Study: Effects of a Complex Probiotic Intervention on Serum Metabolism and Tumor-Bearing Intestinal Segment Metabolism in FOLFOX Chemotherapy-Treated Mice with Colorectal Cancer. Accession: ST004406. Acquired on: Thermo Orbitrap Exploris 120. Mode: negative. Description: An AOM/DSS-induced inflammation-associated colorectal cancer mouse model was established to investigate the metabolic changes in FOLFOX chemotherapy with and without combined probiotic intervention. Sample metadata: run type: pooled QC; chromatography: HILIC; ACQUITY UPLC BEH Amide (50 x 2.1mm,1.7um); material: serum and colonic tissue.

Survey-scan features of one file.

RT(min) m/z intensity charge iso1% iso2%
0.15 146.965 1.1e7 - - -
0.19 94.980 3.1e6 - - -
0.21 98.949 6.4e7 - - -
0.21 226.993 3.7e7 1 8 -
0.21 100.946 2.1e7 - - -
0.21 649.122 2.0e7 1 36 -
0.21 489.275 8.1e6 1 31 6
0.21 666.057 5.6e6 1 45 -
0.21 183.004 4.1e6 - - -
0.22 465.302 2.7e8 1 30 3
0.22 293.178 4.5e7 1 15 5
0.22 188.985 2.2e7 1 7 4
0.22 201.022 1.2e7 1 7 -
0.22 337.037 4.7e6 1 20 -
0.22 473.280 3.8e6 1 29 -
0.22 215.001 3.2e6 - - -
0.22 117.020 3.1e6 - - -
0.22 479.317 3.0e6 - - -
0.22 321.209 2.9e6 - - -
0.22 421.224 2.6e6 - - -
0.22 229.053 2.3e6 - - -
0.22 547.305 2.2e6 - - -
0.23 339.198 1.2e8 1 21 4
0.23 265.146 8.8e7 1 13 5
0.23 187.041 5.8e7 1 6 -
0.23 172.991 5.3e7 1 6 -
0.23 187.006 3.6e7 1 7 4
0.23 463.286 2.2e7 1 29 -
0.23 309.173 1.8e7 1 15 -
0.23 186.045 1.5e7 - - -
0.23 353.199 1.0e7 1 17 -
0.23 397.224 6.1e6 1 17 -
0.23 337.204 5.9e6 - - -
0.23 203.001 4.7e6 - - -
0.23 351.016 4.2e6 - - -
0.23 481.297 4.1e6 - - -
0.23 479.282 3.5e6 - - -
0.23 213.149 3.4e6 - - -
0.23 333.006 2.4e6 - - -
0.23 257.138 2.2e6 - - -
0.23 363.016 2.1e6 - - -
0.23 135.970 2.1e6 - - -
0.24 325.183 1.5e8 1 20 4
0.24 311.167 1.5e8 1 19 4
0.24 297.151 5.8e7 1 18 4
0.24 394.077 1.5e7 - - -
0.24 349.001 5.1e6 1 15 -
0.24 126.904 3.1e6 - - -
0.24 441.251 2.6e6 - - -
0.25 313.077 3.3e8 1 23 13
0.25 165.040 2.8e8 1 3 7
0.25 297.046 6.9e7 - - -
0.25 212.001 5.0e7 1 8 5
0.25 746.164 4.8e7 1 65 50
0.25 149.009 4.8e7 1 4 8
0.25 820.183 4.6e7 1 73 59
0.25 225.024 3.8e7 - - -
0.25 894.201 3.0e7 1 77 67
0.25 166.040 2.7e7 - - -
0.25 112.985 2.0e7 - - -
0.25 968.220 1.7e7 1 89 75
0.25 298.045 1.4e7 - - -
0.25 299.042 8.7e6 - - -
0.25 303.051 7.0e6 - - -
0.25 150.008 4.8e6 - - -
0.25 387.095 4.7e6 - - -
0.25 719.146 4.4e6 1 52 82
0.25 645.127 3.8e6 - - -
0.25 315.057 3.6e6 - - -
0.25 793.164 3.0e6 - - -
0.25 473.304 3.0e6 - - -
0.25 431.030 2.9e6 - - -
0.25 867.183 2.3e6 - - -
0.25 795.164 2.3e6 - - -
0.26 239.058 4.4e8 - - -
0.26 223.027 3.7e8 - - -
0.26 240.058 6.1e7 1 8 5
0.26 224.026 4.7e7 1 9 5
0.26 241.055 4.5e7 - - -
0.26 672.146 2.9e7 1 59 40
0.26 91.022 2.8e7 - - -
0.26 119.975 2.0e7 - - -
0.26 225.061 1.6e7 - - -
0.26 373.043 1.5e7 1 27 19
0.26 677.533 1.2e7 - - -
0.26 299.025 1.2e7 - - -
0.26 675.517 1.1e7 - - -
0.26 1042.239 1.1e7 1 92 96
0.26 146.965 8.9e6 - - -
0.26 447.062 8.8e6 1 46 28
0.26 371.064 6.2e6 1 31 20
0.26 1118.256 6.1e6 - - -
0.26 217.017 5.3e6 - - -
0.26 521.080 3.7e6 - - -
0.26 535.271 3.4e6 1 39 -
0.26 205.159 2.7e6 - - -
0.26 375.023 2.6e6 - - -
0.26 524.109 2.1e6 - - -
0.28 415.304 1.8e8 1 26 -
0.28 413.289 1.6e8 1 27 -
0.28 437.289 3.6e7 1 28 -
0.28 181.991 2.6e7 - - -
0.28 389.289 2.4e7 - - -
0.28 537.287 8.1e6 1 34 -
0.28 233.011 4.4e6 - - -
0.28 196.010 4.3e6 - - -
0.28 249.006 2.2e6 - - -
0.28 276.028 2.0e6 - - -
0.29 819.513 1.5e8 1 48 -
0.29 817.499 1.1e8 1 51 -
0.29 195.138 7.7e6 - - -
0.29 551.302 2.8e6 - - -
0.29 218.996 2.7e6 - - -
0.29 602.086 2.6e6 - - -
0.29 528.067 2.5e6 - - -
0.29 551.265 2.1e6 - - -
0.30 773.529 1.5e8 - - -
0.30 82.954 2.5e6 - - -
0.30 659.525 2.4e6 - - -
0.30 144.045 2.3e6 - - -
0.31 303.231 1.7e9 1 22 2
0.31 327.231 7.1e8 1 23 -
0.31 331.263 1.6e8 1 24 2
0.31 607.470 1.3e8 1 42 -
0.31 329.247 1.0e8 1 22 -
0.31 585.486 5.4e7 1 37 -
0.31 609.485 4.6e7 1 40 -
0.31 561.486 3.6e7 1 43 -
0.31 563.502 3.6e7 - - -
0.31 583.470 3.6e7 - - -
0.31 153.981 3.5e7 - - -
0.31 301.216 3.3e7 1 22 22
0.31 587.501 2.5e7 - - -
0.31 535.471 2.1e7 - - -
0.31 611.500 1.9e7 - - -
0.31 295.226 1.8e7 - - -
0.31 297.242 1.2e7 - - -
0.31 187.050 1.2e7 - - -
0.31 613.517 1.2e7 1 52 29
0.31 110.975 1.0e7 - - -
0.31 637.515 8.7e6 - - -
0.31 589.517 7.5e6 - - -
0.31 749.526 6.5e6 - - -
0.31 661.514 6.4e6 - - -
0.31 663.531 4.4e6 1 61 -
0.31 80.965 2.9e6 - - -
0.31 155.977 2.5e6 - - -
0.31 738.507 2.4e6 - - -
0.31 641.547 2.2e6 - - -
0.32 281.247 7.3e8 1 20 2
0.32 279.231 5.6e8 1 20 1
0.32 255.232 4.1e8 1 18 2
0.32 305.247 2.1e8 1 22 2
0.32 283.263 2.0e8 1 19 2
0.32 253.216 1.4e8 1 17 -
0.32 307.263 3.8e7 1 22 -
0.32 277.216 2.6e7 1 21 -
0.32 309.278 2.2e7 1 24 -
0.32 269.247 1.1e7 1 16 -
0.32 241.216 1.0e7 - - -
0.32 267.232 9.2e6 - - -
0.32 295.263 5.1e6 - - -
0.32 762.504 2.6e6 - - -
0.32 157.123 2.1e6 - - -
0.33 385.234 2.4e6 - - -
0.33 421.257 2.2e6 - - -
0.34 351.217 6.2e6 - - -
0.34 146.965 4.7e6 - - -
0.34 388.209 2.3e6 - - -
0.35 254.980 1.9e7 - - -
0.35 377.234 3.3e6 - - -
0.35 399.219 2.6e6 1 32 -
0.35 412.209 2.4e6 - - -
0.35 353.232 2.1e6 - - -
0.36 653.452 4.2e6 1 44 -
0.36 629.453 4.1e6 1 46 -
0.36 483.272 3.7e6 1 24 -
0.36 363.207 2.5e6 1 39 26
0.36 339.208 2.5e6 1 29 -
0.36 821.528 2.1e6 - - -
0.36 645.425 2.1e6 1 53 -
0.36 770.502 2.1e6 - - -
0.37 631.470 4.4e7 1 47 29
0.37 655.470 2.3e7 1 45 -
0.37 188.034 1.2e7 1 10 -
0.37 657.481 7.1e6 - - -
0.37 476.276 6.3e6 1 27 -
0.37 112.954 5.3e6 - - -
0.37 133.991 4.7e6 - - -
0.37 116.928 4.4e6 - - -
0.37 220.061 3.4e6 1 26 -
0.37 241.020 3.1e6 - - -
0.37 95.952 3.1e6 - - -
0.37 669.425 2.6e6 1 42 -
0.37 677.452 2.2e6 1 44 -
0.39 251.014 4.3e7 1 7 -
0.39 492.258 3.5e7 1 28 -
0.39 516.258 3.3e7 1 32 -
0.39 227.201 2.9e7 1 15 -
0.39 119.975 1.7e7 - - -
